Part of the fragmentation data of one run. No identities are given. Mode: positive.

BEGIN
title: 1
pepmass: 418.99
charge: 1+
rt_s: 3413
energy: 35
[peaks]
peak 258.20 4
peak 290.97 4
peak 302.51 3
peak 304.65 7
peak 313.00 4
peak 321.37 5
peak 323.49 4
peak 324.48 6
peak 325.27 8
peak 327.08 5
peak 328.31 12
peak 329.17 10
peak 330.10 28
peak 331.10 12
peak 344.93 3
peak 347.19 4
peak 347.83 4
peak 355.08 5
peak 359.07 12
peak 360.02 5
peak 362.35 7
peak 372.58 3
peak 373.37 3
peak 374.55 4
peak 375.20 6
peak 376.89 7
peak 377.98 5
peak 383.14 3
peak 389.02 3
peak 390.61 3
peak 399.16 5
peak 400.23 31
peak 401.06 100
peak 401.98 3
peak 403.06 20
peak 419.02 6
END

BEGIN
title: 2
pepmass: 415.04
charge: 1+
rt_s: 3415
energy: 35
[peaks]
peak 300.85 3
peak 320.95 2
peak 327.00 100
peak 344.71 10
peak 395.06 2
peak 396.40 7
peak 397.17 10
peak 399.14 3
END

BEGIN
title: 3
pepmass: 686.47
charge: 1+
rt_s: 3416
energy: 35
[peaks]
peak 294.99 4
peak 340.79 3
peak 342.15 4
peak 343.35 3
peak 355.16 3
peak 429.00 3
peak 429.86 5
peak 435.06 3
peak 482.89 4
peak 549.34 6
peak 550.20 7
peak 551.13 4
peak 554.19 6
peak 571.65 12
peak 572.29 14
peak 587.49 3
peak 590.13 8
peak 597.27 4
peak 601.02 4
peak 606.06 9
peak 623.03 12
peak 624.31 4
peak 625.76 3
peak 627.01 31
peak 627.96 4
peak 640.15 7
peak 641.40 3
peak 644.75 3
peak 646.70 10
peak 648.05 4
peak 650.29 15
peak 651.21 5
peak 665.92 12
peak 667.89 26
peak 668.50 100
peak 669.56 6
END

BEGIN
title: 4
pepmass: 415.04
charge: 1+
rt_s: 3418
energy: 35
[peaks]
peak 300.80 3
peak 321.03 3
peak 327.04 100
peak 344.00 3
peak 344.90 8
peak 355.82 2
peak 371.09 2
peak 373.78 2
peak 396.53 12
peak 397.26 6
peak 398.60 2
peak 399.27 4
END

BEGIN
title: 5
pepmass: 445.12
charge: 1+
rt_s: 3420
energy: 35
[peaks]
peak 308.86 3
peak 330.93 4
peak 341.09 17
peak 351.21 5
peak 358.48 3
peak 385.38 4
peak 386.04 9
peak 399.35 2
peak 401.11 4
peak 404.06 3
peak 408.83 5
peak 425.29 4
peak 426.98 27
peak 429.09 100
peak 445.00 3
END

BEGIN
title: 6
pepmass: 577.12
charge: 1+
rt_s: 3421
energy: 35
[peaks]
peak 215.29 8
peak 221.14 39
peak 267.14 10
peak 281.12 30
peak 287.23 21
peak 345.36 29
peak 355.18 31
peak 371.28 19
peak 414.96 13
peak 429.42 45
peak 441.24 17
peak 462.31 20
peak 463.06 46
peak 483.17 19
peak 487.44 58
peak 489.06 15
peak 497.20 9
peak 505.44 17
peak 517.10 10
peak 518.04 36
peak 519.16 8
peak 530.44 8
peak 531.15 8
peak 532.40 8
peak 533.29 13
peak 535.73 20
peak 539.01 16
peak 540.17 13
peak 541.04 20
peak 556.70 16
peak 557.93 41
peak 558.54 17
peak 559.14 100
peak 560.15 10
peak 567.58 17
peak 568.31 12
END

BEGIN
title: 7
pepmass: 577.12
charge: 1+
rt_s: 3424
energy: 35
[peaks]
peak 221.07 21
peak 266.70 14
peak 281.18 46
peak 287.17 22
peak 313.35 8
peak 345.34 16
peak 355.17 76
peak 371.21 25
peak 415.20 29
peak 429.32 34
peak 433.61 11
peak 440.82 22
peak 447.32 8
peak 463.03 49
peak 479.39 16
peak 480.32 7
peak 481.15 15
peak 483.05 21
peak 487.43 72
peak 489.05 25
peak 505.58 9
peak 513.17 13
peak 515.55 9
peak 516.74 12
peak 517.76 49
peak 519.64 8
peak 530.38 7
peak 533.11 16
peak 534.56 12
peak 535.94 14
peak 540.53 14
peak 554.31 7
peak 557.05 25
peak 558.22 38
peak 559.11 100
peak 560.02 12
END

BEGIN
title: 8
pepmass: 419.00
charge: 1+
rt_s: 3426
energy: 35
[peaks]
peak 253.10 2
peak 260.91 4
peak 282.71 4
peak 305.00 5
peak 323.45 4
peak 324.95 22
peak 327.22 3
peak 328.52 6
peak 329.87 31
peak 331.11 16
peak 332.51 2
peak 338.96 4
peak 342.72 4
peak 344.17 2
peak 347.40 3
peak 348.38 7
peak 358.12 3
peak 359.38 8
peak 360.25 4
peak 362.12 3
peak 372.44 5
peak 373.20 4
peak 374.52 9
peak 375.37 5
peak 377.25 9
peak 378.16 3
peak 381.22 4
peak 382.27 3
peak 383.02 7
peak 399.24 4
peak 400.20 20
peak 401.04 100
peak 401.99 3
peak 403.07 19
peak 416.51 2
peak 419.23 4
END

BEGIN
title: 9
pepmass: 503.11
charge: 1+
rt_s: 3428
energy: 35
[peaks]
peak 221.12 6
peak 249.06 2
peak 265.01 4
peak 281.08 100
peak 297.97 3
peak 298.77 4
peak 341.02 11
peak 388.10 2
peak 389.15 7
peak 415.07 26
peak 431.06 2
peak 443.37 4
peak 444.13 2
peak 445.07 2
peak 459.02 3
peak 460.60 2
peak 461.69 4
peak 462.30 3
peak 482.92 2
peak 484.35 13
peak 485.21 20
peak 502.74 3
END

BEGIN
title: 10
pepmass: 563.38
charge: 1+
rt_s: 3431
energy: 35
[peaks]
peak 271.24 9
peak 273.27 29
peak 313.42 27
peak 329.21 24
peak 331.26 30
peak 341.12 19
peak 371.33 62
peak 372.24 7
peak 387.29 40
peak 388.37 12
peak 389.45 19
peak 401.22 11
peak 427.16 11
peak 429.34 77
peak 430.34 8
peak 445.32 17
peak 446.36 6
peak 447.43 38
peak 448.68 23
peak 469.20 8
peak 475.09 23
peak 487.44 92
peak 488.49 22
peak 500.30 8
peak 503.82 37
peak 505.40 100
peak 506.58 28
peak 514.19 6
peak 516.81 8
peak 521.44 6
peak 527.03 19
peak 543.34 8
peak 544.52 21
peak 545.30 87
peak 546.44 20
peak 563.41 7
END

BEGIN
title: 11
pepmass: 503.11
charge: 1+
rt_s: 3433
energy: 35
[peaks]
peak 221.11 7
peak 265.15 4
peak 281.14 100
peak 298.13 4
peak 298.93 6
peak 327.10 2
peak 341.04 12
peak 344.54 2
peak 389.17 3
peak 409.19 3
peak 415.10 28
peak 444.10 3
peak 462.17 5
peak 464.98 3
peak 467.14 3
peak 474.98 2
peak 483.16 3
peak 484.31 6
peak 485.24 18
END

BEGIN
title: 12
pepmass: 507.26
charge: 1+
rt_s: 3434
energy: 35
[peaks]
peak 199.42 4
peak 255.16 31
peak 281.22 5
peak 283.08 10
peak 284.37 5
peak 285.17 8
peak 296.97 5
peak 314.46 4
peak 342.97 6
peak 370.95 18
peak 393.07 32
peak 394.04 6
peak 413.15 22
peak 414.09 6
peak 417.26 5
peak 419.08 10
peak 431.05 5
peak 433.21 7
peak 447.39 14
peak 448.07 28
peak 450.38 26
peak 451.29 51
peak 461.11 9
peak 462.95 12
peak 465.97 17
peak 469.05 7
peak 470.68 8
peak 471.35 5
peak 483.84 9
peak 486.12 4
peak 487.15 13
peak 488.29 26
peak 489.07 100
peak 490.15 21
peak 491.17 4
peak 506.98 7
END

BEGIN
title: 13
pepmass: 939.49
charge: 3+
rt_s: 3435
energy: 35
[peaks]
peak 400.42 48
peak 499.71 38
peak 526.46 38
peak 585.04 48
peak 669.38 82
peak 791.97 51
peak 823.07 41
peak 824.71 75
peak 841.24 55
peak 847.39 38
peak 880.24 48
peak 889.67 36
peak 912.80 54
peak 920.81 65
peak 921.88 64
peak 982.28 38
peak 1007.96 38
peak 1050.12 36
peak 1072.44 52
peak 1074.61 67
peak 1125.50 58
peak 1168.62 62
peak 1169.52 39
peak 1236.75 77
peak 1237.96 77
peak 1238.69 40
peak 1286.24 52
peak 1292.63 39
peak 1335.29 58
peak 1336.03 67
peak 1353.35 95
peak 1452.84 100
peak 1463.92 40
peak 1517.99 38
peak 1580.09 41
peak 1923.83 46
END

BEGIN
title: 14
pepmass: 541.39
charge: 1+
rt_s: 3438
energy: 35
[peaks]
peak 174.36 11
peak 175.13 24
peak 232.05 7
peak 233.09 43
peak 251.19 9
peak 290.96 36
peak 309.38 8
peak 348.44 11
peak 349.21 7
peak 356.31 6
peak 369.06 4
peak 405.01 5
peak 407.12 10
peak 425.31 5
peak 427.03 42
peak 429.28 6
peak 440.94 5
peak 447.04 30
peak 448.13 5
peak 452.24 8
peak 469.38 5
peak 481.01 5
peak 481.98 32
peak 483.27 20
peak 494.77 5
peak 497.38 15
peak 499.86 13
peak 503.05 8
peak 504.55 7
peak 505.45 6
peak 513.25 9
peak 519.24 5
peak 521.10 15
peak 523.06 100
peak 524.20 18
peak 541.15 5
END

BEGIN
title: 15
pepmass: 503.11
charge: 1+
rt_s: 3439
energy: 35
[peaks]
peak 221.17 5
peak 281.16 100
peak 298.38 9
peak 299.03 3
peak 341.03 14
peak 358.95 2
peak 371.26 2
peak 388.00 2
peak 388.85 3
peak 409.22 2
peak 414.98 28
peak 429.04 3
peak 443.16 3
peak 461.86 5
peak 466.93 3
peak 483.11 3
peak 484.33 9
peak 485.27 16
END

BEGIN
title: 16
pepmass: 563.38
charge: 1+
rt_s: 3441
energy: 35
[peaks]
peak 271.12 10
peak 273.16 19
peak 313.27 15
peak 329.19 13
peak 330.71 6
peak 331.41 37
peak 371.32 66
peak 372.38 8
peak 387.33 28
peak 388.38 8
peak 389.37 18
peak 401.19 17
peak 427.07 12
peak 429.48 74
peak 430.47 18
peak 445.44 24
peak 446.70 10
peak 447.49 18
peak 449.03 24
peak 458.98 8
peak 469.17 18
peak 475.25 47
peak 487.37 94
peak 488.33 12
peak 502.43 6
peak 503.84 36
peak 504.92 16
peak 505.54 100
peak 506.57 18
peak 519.16 11
peak 527.00 15
peak 543.12 23
peak 544.49 12
peak 545.17 89
peak 545.85 16
peak 546.48 22
END

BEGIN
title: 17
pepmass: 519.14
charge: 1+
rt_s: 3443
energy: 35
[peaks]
peak 280.56 9
peak 281.20 69
peak 298.85 8
peak 323.22 4
peak 341.02 8
peak 361.15 5
peak 383.04 8
peak 388.85 5
peak 389.47 4
peak 402.83 4
peak 404.94 31
peak 423.38 8
peak 424.49 9
peak 425.21 10
peak 426.42 5
peak 434.14 5
peak 436.38 4
peak 438.28 5
peak 458.91 10
peak 459.89 25
peak 465.40 5
peak 473.44 8
peak 474.23 5
peak 476.31 8
peak 477.41 12
peak 478.06 33
peak 482.15 6
peak 483.25 16
peak 490.19 7
peak 491.57 5
peak 494.80 9
peak 499.03 15
peak 500.16 15
peak 500.97 100
peak 502.44 23
peak 503.11 33
END

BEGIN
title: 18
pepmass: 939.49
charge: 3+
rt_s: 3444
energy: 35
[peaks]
peak 517.84 38
peak 562.23 48
peak 620.84 50
peak 627.93 46
peak 669.47 44
peak 676.96 52
peak 726.53 54
peak 747.38 31
peak 784.97 95
peak 879.76 34
peak 890.84 45
peak 892.96 35
peak 919.46 70
peak 921.49 78
peak 922.39 33
peak 925.13 57
peak 970.62 37
peak 996.09 81
peak 1006.71 56
peak 1026.50 43
peak 1069.62 63
peak 1074.15 43
peak 1075.85 39
peak 1091.18 66
peak 1125.88 46
peak 1141.98 37
peak 1168.75 45
peak 1236.51 66
peak 1238.06 45
peak 1282.84 48
peak 1285.87 100
peak 1336.58 32
peak 1348.87 45
peak 1352.92 38
peak 1452.03 47
peak 1579.67 36
END

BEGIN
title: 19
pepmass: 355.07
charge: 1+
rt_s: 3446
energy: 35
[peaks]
peak 266.97 100
peak 284.86 19
peak 337.19 2
peak 339.09 4
END

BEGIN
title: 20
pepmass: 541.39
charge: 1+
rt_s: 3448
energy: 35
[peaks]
peak 174.61 18
peak 175.25 16
peak 232.47 12
peak 233.11 41
peak 291.06 35
peak 309.14 11
peak 345.07 8
peak 349.02 25
peak 369.38 6
peak 395.36 6
peak 405.13 9
peak 405.96 7
peak 407.00 26
peak 425.45 6
peak 426.52 12
peak 427.20 39
peak 439.58 10
peak 443.34 9
peak 447.15 29
peak 453.31 8
peak 466.92 5
peak 481.16 17
peak 482.15 23
peak 483.42 17
peak 486.83 7
peak 494.98 14
peak 495.95 6
peak 496.91 11
peak 505.36 16
peak 513.12 8
peak 521.17 27
peak 522.55 13
peak 523.16 100
peak 523.99 17
peak 524.74 20
peak 532.27 6
END

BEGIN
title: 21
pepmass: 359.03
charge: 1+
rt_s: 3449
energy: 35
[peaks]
peak 265.15 3
peak 268.08 8
peak 269.08 20
peak 270.08 31
peak 271.08 8
peak 284.97 2
peak 286.11 2
peak 288.00 7
peak 295.19 3
peak 296.14 4
peak 299.08 5
peak 300.95 2
peak 313.15 3
peak 314.22 4
peak 315.10 3
peak 317.40 3
peak 318.16 3
peak 322.74 3
peak 327.04 14
peak 331.16 2
peak 338.67 4
peak 339.59 3
peak 340.41 19
peak 341.05 100
peak 342.12 4
peak 343.12 6
peak 344.34 2
peak 358.93 4
END

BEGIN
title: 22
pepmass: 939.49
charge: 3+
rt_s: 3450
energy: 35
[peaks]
peak 559.65 36
peak 585.38 29
peak 669.38 54
peak 670.35 22
peak 677.86 21
peak 717.37 21
peak 724.05 21
peak 747.65 27
peak 765.37 59
peak 841.13 24
peak 859.17 19
peak 893.18 24
peak 897.46 24
peak 905.49 24
peak 921.77 53
peak 1000.22 22
peak 1026.17 22
peak 1069.82 35
peak 1070.82 22
peak 1074.09 30
peak 1074.81 20
peak 1082.24 27
peak 1083.26 21
peak 1090.80 55
peak 1125.20 23
peak 1135.52 32
peak 1168.69 26
peak 1169.35 32
peak 1170.24 46
peak 1173.06 24
peak 1236.68 82
peak 1237.66 100
peak 1352.84 50
peak 1365.94 28
peak 1451.98 46
peak 1453.09 31
END

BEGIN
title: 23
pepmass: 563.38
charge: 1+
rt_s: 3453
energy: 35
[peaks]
peak 273.29 12
peak 312.99 9
peak 329.23 13
peak 331.32 19
peak 341.18 13
peak 371.41 40
peak 372.41 8
peak 387.23 25
peak 388.30 8
peak 389.28 21
peak 400.89 20
peak 429.38 52
peak 430.33 9
peak 445.37 7
peak 447.42 16
peak 448.82 19
peak 463.27 9
peak 466.99 8
peak 475.17 31
peak 487.45 60
peak 488.72 17
peak 503.33 17
peak 504.11 12
peak 505.40 100
peak 506.40 19
peak 518.41 7
peak 520.52 7
peak 521.51 7
peak 525.14 7
peak 533.41 7
peak 535.58 7
peak 543.11 11
peak 544.51 22
peak 545.32 75
peak 546.37 17
peak 554.07 8
END

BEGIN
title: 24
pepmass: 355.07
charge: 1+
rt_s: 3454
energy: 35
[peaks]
peak 267.00 100
peak 269.00 2
peak 284.98 18
peak 336.44 2
peak 337.18 4
peak 339.09 4
END

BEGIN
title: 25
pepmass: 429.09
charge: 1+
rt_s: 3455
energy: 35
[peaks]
peak 319.06 6
peak 341.06 100
peak 357.68 4
peak 358.65 8
peak 411.16 5
END

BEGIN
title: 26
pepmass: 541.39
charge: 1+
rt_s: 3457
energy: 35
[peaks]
peak 175.06 43
peak 230.35 11
peak 233.00 73
peak 290.98 66
peak 314.90 9
peak 335.47 8
peak 348.63 28
peak 349.38 17
peak 353.17 11
peak 356.17 13
peak 367.37 15
peak 369.40 7
peak 405.33 8
peak 406.83 12
peak 421.30 8
peak 424.99 12
peak 426.79 24
peak 427.41 19
peak 447.25 45
peak 453.21 12
peak 460.98 7
peak 464.55 9
peak 473.21 8
peak 477.30 14
peak 480.46 13
peak 482.12 29
peak 483.17 17
peak 495.27 9
peak 496.61 14
peak 497.45 8
peak 500.09 8
peak 505.16 12
peak 521.39 11
peak 522.41 18
peak 523.19 100
peak 524.07 41
END

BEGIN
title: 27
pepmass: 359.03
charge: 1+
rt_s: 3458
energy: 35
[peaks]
peak 265.21 3
peak 267.92 5
peak 268.98 14
peak 270.00 13
peak 271.00 9
peak 286.93 4
peak 295.16 2
peak 296.17 2
peak 297.16 3
peak 299.22 3
peak 301.22 3
peak 302.24 4
peak 303.16 4
peak 313.36 4
peak 314.24 3
peak 315.18 4
peak 318.05 3
peak 323.20 3
peak 327.09 8
peak 330.93 3
peak 340.45 16
peak 341.06 100
peak 342.00 3
peak 342.94 2
peak 358.83 2
END

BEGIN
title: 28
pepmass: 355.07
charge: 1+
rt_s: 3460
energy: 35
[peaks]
peak 267.00 100
peak 284.39 3
peak 285.05 15
peak 337.21 4
peak 339.20 5
END

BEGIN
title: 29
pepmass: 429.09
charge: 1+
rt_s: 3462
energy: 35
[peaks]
peak 319.03 6
peak 340.98 100
peak 358.44 9
peak 371.13 2
peak 410.23 3
peak 411.22 5
END

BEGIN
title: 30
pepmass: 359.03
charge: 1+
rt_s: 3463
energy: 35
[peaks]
peak 227.00 3
peak 265.04 2
peak 268.23 13
peak 269.08 23
peak 269.99 33
peak 271.03 11
peak 286.15 4
peak 286.96 2
peak 287.96 5
peak 296.25 6
peak 302.28 2
peak 313.31 7
peak 314.35 4
peak 315.34 3
peak 316.21 3
peak 317.14 5
peak 317.94 4
peak 322.84 3
peak 327.10 11
peak 331.18 4
peak 339.21 4
peak 340.37 25
peak 341.11 100
peak 342.03 6
peak 343.08 7
peak 344.38 3
peak 358.82 3
END

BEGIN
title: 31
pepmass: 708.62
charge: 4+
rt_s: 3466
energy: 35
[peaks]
peak 414.48 18
peak 500.02 25
peak 526.45 37
peak 583.76 16
peak 585.12 30
peak 594.07 30
peak 628.27 21
peak 641.44 26
peak 648.90 26
peak 664.26 18
peak 672.15 25
peak 677.21 23
peak 684.72 19
peak 689.12 31
peak 689.81 33
peak 690.47 86
peak 691.40 87
peak 739.70 27
peak 740.64 43
peak 767.82 17
peak 775.98 88
peak 781.57 16
peak 831.66 19
peak 832.46 36
peak 838.77 18
peak 877.90 39
peak 881.99 29
peak 895.75 100
peak 915.39 18
peak 917.14 21
peak 918.11 35
peak 962.24 21
peak 968.18 17
peak 1003.03 23
peak 1003.86 33
peak 1166.75 16
END

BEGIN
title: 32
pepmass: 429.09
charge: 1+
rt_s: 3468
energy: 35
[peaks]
peak 318.97 6
peak 341.10 100
peak 358.06 3
peak 358.67 8
peak 411.12 6
END

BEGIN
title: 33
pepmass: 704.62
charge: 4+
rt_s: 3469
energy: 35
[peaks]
peak 449.30 20
peak 503.91 13
peak 526.43 31
peak 535.35 33
peak 559.49 11
peak 568.48 14
peak 576.09 35
peak 584.70 35
peak 585.37 32
peak 590.38 17
peak 627.72 14
peak 632.52 12
peak 640.54 18
peak 641.56 55
peak 644.98 23
peak 668.01 18
peak 669.29 15
peak 673.75 20
peak 677.01 38
peak 683.16 19
peak 684.19 18
peak 686.38 47
peak 687.29 49
peak 688.74 16
peak 732.73 75
peak 768.27 100
peak 824.49 68
peak 825.21 59
peak 841.03 16
peak 857.83 17
peak 874.10 71
peak 890.69 39
peak 909.60 12
peak 910.30 12
peak 960.37 46
peak 961.34 16
END

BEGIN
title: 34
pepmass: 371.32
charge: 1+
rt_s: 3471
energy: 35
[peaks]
peak 129.08 12
peak 146.50 3
peak 147.13 7
peak 190.03 3
peak 241.04 7
peak 258.94 14
peak 281.06 3
peak 283.12 8
peak 298.80 3
peak 309.24 36
peak 310.12 3
peak 313.34 2
peak 325.02 3
peak 326.73 2
peak 327.41 9
peak 329.45 4
peak 330.16 4
peak 335.23 4
peak 343.15 3
peak 353.06 31
peak 354.16 6
peak 355.05 100
END

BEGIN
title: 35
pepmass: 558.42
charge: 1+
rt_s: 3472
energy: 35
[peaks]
peak 174.48 2
peak 175.16 2
peak 233.21 5
peak 271.13 2
peak 290.51 3
peak 348.26 6
peak 349.18 8
peak 356.10 2
peak 389.35 3
peak 406.91 4
peak 414.35 4
peak 427.73 2
peak 433.21 5
peak 444.07 3
peak 458.14 2
peak 485.29 3
peak 495.41 3
peak 496.41 2
peak 499.06 6
peak 512.11 4
peak 513.39 6
peak 514.21 8
peak 522.26 5
peak 523.20 3
peak 524.13 4
peak 528.13 2
peak 530.37 3
peak 531.36 2
peak 538.13 6
peak 539.58 15
peak 540.48 20
peak 541.25 100
END

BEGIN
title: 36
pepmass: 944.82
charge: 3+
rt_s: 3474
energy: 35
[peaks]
peak 535.62 5
peak 570.50 4
peak 583.57 4
peak 618.83 4
peak 627.76 3
peak 632.94 4
peak 641.90 4
peak 669.85 8
peak 832.19 4
peak 891.45 3
peak 900.20 4
peak 903.02 4
peak 905.09 5
peak 908.14 5
peak 909.43 8
peak 914.48 4
peak 918.55 6
peak 923.70 100
peak 926.52 15
peak 1069.98 3
peak 1073.75 5
peak 1082.51 7
peak 1086.86 4
peak 1091.05 8
peak 1141.20 7
peak 1151.67 4
peak 1168.72 4
peak 1170.18 4
peak 1171.25 4
peak 1213.26 5
peak 1254.04 3
peak 1282.08 4
peak 1284.78 4
peak 1352.93 10
peak 1380.94 4
peak 1452.83 4
END

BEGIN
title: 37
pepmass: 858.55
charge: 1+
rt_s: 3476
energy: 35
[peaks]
peak 258.28 26
peak 276.06 13
peak 320.81 14
peak 339.09 12
peak 371.22 15
peak 389.37 43
peak 406.18 23
peak 423.61 13
peak 434.67 12
peak 442.01 12
peak 451.71 13
peak 452.35 69
peak 470.18 52
peak 525.69 12
peak 583.29 19
peak 589.52 25
peak 624.02 10
peak 677.79 11
peak 694.74 26
peak 722.57 15
peak 726.29 13
peak 755.56 10
peak 758.47 14
peak 772.27 14
peak 780.29 11
peak 788.18 76
peak 794.74 19
peak 798.26 10
peak 815.07 10
peak 816.04 13
peak 817.87 13
peak 822.54 38
peak 836.06 16
peak 839.70 77
peak 840.63 100
peak 841.52 30
END

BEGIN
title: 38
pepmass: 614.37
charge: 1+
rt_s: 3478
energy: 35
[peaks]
peak 255.35 9
peak 287.21 11
peak 317.09 8
peak 369.36 11
peak 398.33 8
peak 407.61 8
peak 463.26 10
peak 494.58 7
peak 500.24 15
peak 513.45 24
peak 515.79 10
peak 526.16 10
peak 528.32 12
peak 533.97 12
peak 535.42 9
peak 536.82 9
peak 538.35 9
peak 550.75 17
peak 551.50 28
peak 552.39 17
peak 554.57 17
peak 555.27 41
peak 556.44 12
peak 557.60 10
peak 565.78 15
peak 567.21 33
peak 568.43 11
peak 569.56 8
peak 570.41 9
peak 578.21 12
peak 583.59 24
peak 586.56 12
peak 595.31 54
peak 596.34 100
peak 597.35 26
peak 606.00 7
END

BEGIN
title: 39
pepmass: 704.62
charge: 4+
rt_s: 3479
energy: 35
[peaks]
peak 449.30 15
peak 486.47 17
peak 499.92 13
peak 526.57 29
peak 535.37 33
peak 568.68 12
peak 576.32 11
peak 584.74 40
peak 585.44 19
peak 590.15 13
peak 608.37 12
peak 632.56 11
peak 641.12 31
peak 668.20 17
peak 669.11 11
peak 676.01 12
peak 676.96 65
peak 677.88 16
peak 684.55 11
peak 685.66 11
peak 686.29 56
peak 687.23 52
peak 688.66 11
peak 723.61 16
peak 732.58 78
peak 768.22 81
peak 791.31 11
peak 824.62 100
peak 841.28 12
peak 857.68 11
peak 874.43 72
peak 890.86 14
peak 897.51 12
peak 909.73 31
peak 960.25 33
peak 961.06 13
END

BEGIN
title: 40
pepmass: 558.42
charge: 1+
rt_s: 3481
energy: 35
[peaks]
peak 174.78 2
peak 232.91 9
peak 265.26 2
peak 277.14 2
peak 290.37 2
peak 291.22 9
peak 348.95 7
peak 396.45 2
peak 406.99 4
peak 457.47 2
peak 468.26 2
peak 499.48 3
peak 501.69 5
peak 502.33 8
peak 511.39 5
peak 512.32 4
peak 513.29 2
peak 514.59 2
peak 515.52 3
peak 523.09 6
peak 524.34 2
peak 530.59 2
peak 537.87 3
peak 539.35 9
peak 540.59 49
peak 541.41 100
peak 550.10 3
END

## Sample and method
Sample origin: Homo sapiens
Instrument: Thermo LTQ XL
Treatment: exercise on treadmill
Material: sweat
Method: gel loaded with 2ug_Protein
Fraction: gel slice M
This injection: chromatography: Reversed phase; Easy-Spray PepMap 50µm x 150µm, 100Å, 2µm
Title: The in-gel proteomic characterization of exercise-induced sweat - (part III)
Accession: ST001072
